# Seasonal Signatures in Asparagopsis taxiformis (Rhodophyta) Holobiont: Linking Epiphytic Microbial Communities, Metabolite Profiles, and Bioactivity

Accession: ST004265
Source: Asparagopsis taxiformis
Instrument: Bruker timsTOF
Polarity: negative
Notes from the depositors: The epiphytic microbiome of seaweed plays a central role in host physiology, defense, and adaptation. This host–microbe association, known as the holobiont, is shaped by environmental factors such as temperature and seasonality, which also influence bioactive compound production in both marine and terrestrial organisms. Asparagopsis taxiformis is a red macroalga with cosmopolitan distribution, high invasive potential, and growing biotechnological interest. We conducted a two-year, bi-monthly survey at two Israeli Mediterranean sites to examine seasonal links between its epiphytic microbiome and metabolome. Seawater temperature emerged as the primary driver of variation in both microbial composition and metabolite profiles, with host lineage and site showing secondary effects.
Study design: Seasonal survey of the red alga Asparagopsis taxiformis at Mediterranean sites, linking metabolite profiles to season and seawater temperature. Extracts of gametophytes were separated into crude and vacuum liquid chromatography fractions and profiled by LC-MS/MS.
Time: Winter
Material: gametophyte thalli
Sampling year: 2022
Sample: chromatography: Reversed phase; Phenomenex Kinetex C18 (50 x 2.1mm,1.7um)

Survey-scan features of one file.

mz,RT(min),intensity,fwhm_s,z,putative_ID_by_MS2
179.108,6.27,8.5e3,7,-,
277.145,6.27,5.8e3,9,-,
235.122,6.30,1.8e4,7,-,
221.155,6.30,1.2e4,8,-,
292.192,6.30,5.1e3,6,-,
312.915,6.32,4.5e3,141,-,
122.968,6.34,6.2e3,219,-,
228.813,6.34,5.3e3,153,-,
223.029,6.36,8.2e3,7,-,
291.161,6.38,5.7e3,8,-,
334.897,6.39,7.1e3,145,-,
232.044,6.39,6.7e3,6,-,
231.139,6.39,6.3e3,8,-,
776.409,6.39,5.0e3,8,-,
778.406,6.39,4.9e3,6,-,
280.828,6.41,1.3e4,7,-,
440.662,6.41,6.3e3,7,-,
666.508,6.41,4.5e3,7,-,
278.830,6.43,6.4e3,7,-,
630.589,6.43,6.3e3,13,-,
282.826,6.43,5.1e3,8,-,
632.588,6.43,5.1e3,15,-,
442.661,6.43,4.3e3,4,-,
223.134,6.47,4.8e4,6,1,C13H19O3-
276.800,6.47,6.7e3,118,-,
753.423,6.49,2.0e4,7,1,
751.425,6.49,1.2e4,7,1,
757.418,6.49,1.2e4,7,1,
579.654,6.49,1.0e4,6,-,
674.516,6.49,6.0e3,7,-,
676.514,6.49,5.5e3,7,-,
672.519,6.49,5.0e3,8,-,
581.652,6.51,6.5e3,6,-,
577.656,6.51,6.1e3,6,-,
416.848,6.53,5.4e3,8,-,
230.811,6.55,4.9e3,150,-,
818.455,6.57,5.5e3,7,-,
185.191,6.61,9.8e3,6,-,
183.175,6.61,6.4e3,6,-,
257.176,6.63,7.6e3,5,-,
328.922,6.65,1.2e5,16,1,
326.924,6.65,6.4e4,16,1,
445.187,6.65,6.2e4,8,1,
265.109,6.65,1.1e4,8,-,
456.694,6.65,6.2e3,7,-,
425.159,6.65,6.0e3,8,-,
145.051,6.65,5.8e3,8,-,
771.338,6.65,5.8e3,5,-,
371.073,6.65,4.3e3,5,-,
160.843,6.67,9.2e3,10,-,
158.845,6.67,5.0e3,11,-,
238.754,6.70,2.8e4,7,-,
240.752,6.70,2.6e4,7,-,
265.148,6.70,1.4e4,6,-,
242.750,6.70,9.2e3,7,-,
236.756,6.70,8.6e3,7,-,
424.668,6.70,8.3e3,7,-,
586.519,6.70,6.1e3,5,-,
584.521,6.70,5.6e3,5,-,
426.666,6.70,5.4e3,6,-,
422.670,6.70,5.3e3,7,-,
588.517,6.70,4.6e3,5,-,
291.201,6.75,6.4e3,11,-,
375.302,6.79,4.4e3,8,-,
211.134,6.82,1.6e5,6,1,C12H19O3-
167.144,6.82,4.9e4,6,1,
154.064,6.82,3.1e4,6,-,
378.729,6.82,1.9e4,7,-,
376.732,6.82,1.7e4,8,-,
514.700,6.84,3.1e4,7,-,
516.698,6.84,2.0e4,7,-,
512.702,6.84,1.9e4,7,-,
352.850,6.84,1.4e4,7,-,
350.851,6.84,7.7e3,7,-,
354.848,6.84,7.1e3,7,-,
526.736,6.84,6.9e3,8,-,
374.734,6.84,6.4e3,8,-,
380.727,6.84,6.1e3,7,-,
586.569,6.84,6.0e3,8,-,
258.844,6.84,5.9e3,13,-,
510.704,6.84,5.5e3,7,-,
518.696,6.84,5.1e3,7,-,
524.738,6.84,4.7e3,9,-,
594.964,6.87,5.5e3,9,-,
286.839,6.91,8.7e3,7,-,
311.169,6.92,9.5e3,11,1,
284.841,6.92,4.6e3,5,-,
288.161,6.96,1.8e4,6,1,
756.486,6.96,6.1e3,7,-,
601.788,6.96,5.7e3,6,-,
758.484,6.96,5.6e3,7,-,
754.488,6.96,5.1e3,7,-,
538.582,6.98,3.5e4,7,1,
542.578,6.98,1.7e4,6,-,
536.584,6.98,1.7e4,7,-,
300.837,6.98,1.3e4,7,-,
240.752,6.98,1.1e4,7,-,
238.754,6.98,1.0e4,8,-,
302.835,6.98,7.8e3,7,-,
298.839,6.98,7.1e3,7,-,
309.174,6.98,5.4e3,6,-,
614.617,6.98,4.5e3,6,-,
387.865,7.00,8.7e3,6,-,
556.020,7.00,6.9e3,7,-,
554.022,7.00,4.6e3,5,-,
385.867,7.00,4.5e3,6,-,
389.863,7.00,4.4e3,6,-,
558.019,7.00,4.4e3,5,-,
305.216,7.02,4.5e3,9,-,
199.170,7.04,1.2e4,7,-,
342.938,7.04,5.8e3,12,-,
392.846,7.04,5.0e3,8,-,
390.848,7.04,4.9e3,8,-,
470.725,7.11,6.7e3,7,-,
172.843,7.13,5.8e3,156,-,
213.223,7.15,5.0e3,5,-,
558.035,7.15,4.7e3,9,-,
618.491,7.17,8.1e4,6,1,
616.492,7.17,6.3e4,6,1,
378.747,7.17,4.7e4,6,1,
614.494,7.17,2.6e4,6,-,
622.486,7.17,2.4e4,6,-,
382.743,7.17,1.6e4,6,-,
376.749,7.17,1.6e4,7,-,
325.185,7.17,1.3e4,11,1,
692.526,7.17,1.2e4,6,-,
694.522,7.17,9.2e3,6,-,
690.528,7.17,7.4e3,6,-,
678.512,7.17,6.0e3,6,-,
287.223,7.17,5.8e3,41,-,
676.514,7.17,5.5e3,6,-,
680.509,7.17,4.9e3,6,-,
214.835,7.20,7.5e3,148,-,
594.608,7.22,2.1e4,7,-,
592.610,7.22,2.0e4,7,-,
712.464,7.22,1.5e4,9,-,
512.684,7.22,1.4e4,7,-,
590.612,7.22,1.0e4,7,-,
510.686,7.22,9.8e3,7,-,
714.462,7.22,9.1e3,9,-,
514.682,7.22,8.5e3,7,-,
710.466,7.22,8.5e3,9,-,
596.606,7.22,8.4e3,7,-,
293.178,7.22,7.4e3,9,-,
352.849,7.22,7.4e3,7,-,
432.758,7.22,5.3e3,9,-,
372.754,7.22,5.1e3,6,-,
456.640,7.22,5.0e3,9,-,
374.752,7.22,4.8e3,6,-,
421.227,7.25,3.1e4,7,1,
343.192,7.25,2.1e4,7,1,
216.833,7.25,1.4e4,169,-,
666.477,7.25,6.9e3,7,-,
664.478,7.25,6.6e3,8,-,
292.814,7.27,1.6e4,10,-,
290.816,7.27,1.6e4,9,-,
218.831,7.29,7.4e3,149,-,
200.838,7.35,1.0e4,6,-,
198.840,7.35,4.7e3,6,-,
339.200,7.42,1.2e4,10,1,
337.031,7.42,5.5e3,4,-,
213.186,7.51,6.8e3,6,-,
696.519,7.53,2.0e4,40,1,
694.521,7.53,1.4e4,40,1,
538.663,7.53,1.0e4,11,-,
632.605,7.53,9.4e3,21,-,
700.515,7.53,6.9e3,40,-,
540.662,7.53,6.7e3,15,-,
536.666,7.53,6.4e3,18,-,
692.523,7.53,6.4e3,40,-,
494.673,7.53,5.7e3,25,-,
636.601,7.53,4.9e3,22,-,
630.607,7.53,4.9e3,22,-,
634.603,7.55,1.0e4,19,-,
321.132,7.60,1.2e4,5,1,
470.756,7.60,8.4e3,8,-,
468.758,7.62,4.5e3,7,-,
473.283,7.66,1.2e4,5,1,
299.202,7.76,1.2e4,7,1,
289.010,7.80,2.0e4,7,1,
239.202,7.86,8.1e3,7,-,
233.155,7.88,3.8e4,6,1,
255.233,7.90,4.8e4,11,1,
273.150,7.92,1.0e4,6,-,
590.667,7.92,6.3e3,8,-,
592.666,7.92,6.1e3,7,-,
227.202,8.00,1.5e5,7,1,
126.905,8.02,4.9e5,205,-,
638.514,8.02,3.5e4,6,1,
636.516,8.02,2.4e4,6,-,
160.843,8.02,1.3e4,13,-,
634.518,8.02,1.1e4,6,-,
642.510,8.02,8.8e3,6,-,
162.841,8.02,6.9e3,16,-,
158.845,8.02,6.8e3,17,-,
684.502,8.02,5.0e3,6,-,
238.754,8.04,8.9e3,14,-,
240.752,8.04,7.7e3,14,-,
686.500,8.04,5.4e3,7,-,
250.145,8.11,8.8e3,6,-,
